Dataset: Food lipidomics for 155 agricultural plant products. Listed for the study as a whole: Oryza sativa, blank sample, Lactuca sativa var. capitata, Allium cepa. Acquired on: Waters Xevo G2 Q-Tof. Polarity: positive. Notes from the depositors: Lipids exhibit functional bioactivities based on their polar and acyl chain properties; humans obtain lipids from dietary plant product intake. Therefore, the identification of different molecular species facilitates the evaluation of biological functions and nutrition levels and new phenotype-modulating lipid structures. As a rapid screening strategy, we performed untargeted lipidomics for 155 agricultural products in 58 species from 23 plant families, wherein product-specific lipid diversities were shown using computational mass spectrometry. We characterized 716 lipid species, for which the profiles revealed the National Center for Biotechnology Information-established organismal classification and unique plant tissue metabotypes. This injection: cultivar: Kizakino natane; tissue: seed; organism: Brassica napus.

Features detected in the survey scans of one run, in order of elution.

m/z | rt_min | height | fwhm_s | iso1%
974.7572 | 10.97 | 3.8e2 | 3 | -
901.8146 | 10.97 | 3.4e2 | 6 | -
1018.9185 | 10.97 | 3.4e2 | 4 | -
1184.0480 | 10.98 | 8.1e2 | 6 | -
1054.9611 | 10.98 | 7.7e2 | 9 | -
898.7858 | 10.99 | 1.2e3 | 8 | -
1184.0700 | 10.99 | 1.1e3 | 5 | -
1183.0688 | 10.99 | 7.7e2 | 3 | -
156.1089 | 10.99 | 6.4e2 | 3 | -
226.1905 | 10.99 | 4.5e2 | 4 | -
198.1580 | 10.99 | 3.6e2 | 4 | -
400.3464 | 11.00 | 7.7e2 | 6 | -
127.1109 | 11.00 | 4.7e2 | 5 | -
107.0695 | 11.00 | 3.6e2 | 4 | -
327.0751 | 11.00 | 3.3e2 | 6 | -
1038.9332 | 11.01 | 1.5e3 | 8 | -
156.1383 | 11.01 | 8.3e2 | 6 | -
139.0415 | 11.01 | 4.7e2 | 3 | -
372.3250 | 11.01 | 3.4e2 | 4 | -
123.9306 | 11.01 | 3.3e2 | 12 | -
900.7918 | 11.02 | 9.6e2 | 6 | -
393.3005 | 11.02 | 5.4e2 | 7 | -
171.1312 | 11.02 | 4.9e2 | 2 | -
979.8416 | 11.02 | 8.8e2 | 3 | -
293.1691 | 11.02 | 6.3e2 | 4 | -
1017.8790 | 11.02 | 5.8e2 | 4 | 73
1053.9641 | 11.02 | 5.0e2 | 5 | -
433.3300 | 11.03 | 8.9e2 | 6 | -
517.2950 | 11.03 | 7.7e2 | 6 | -
1026.9448 | 11.03 | 7.1e2 | 4 | 80
977.9273 | 11.03 | 6.9e2 | 1 | -
876.8114 | 11.03 | 6.9e2 | 3 | -
237.1672 | 11.03 | 5.6e2 | 3 | -
259.1875 | 11.03 | 3.7e2 | 4 | -
485.4304 | 11.03 | 7.9e2 | 2 | -
418.2332 | 11.03 | 6.1e2 | 2 | -
1054.9240 | 11.03 | 5.4e2 | 2 | -
103.1136 | 11.04 | 1.1e3 | 2 | -
824.7460 | 11.04 | 6.5e2 | 3 | -
405.2626 | 11.04 | 3.9e2 | 6 | -
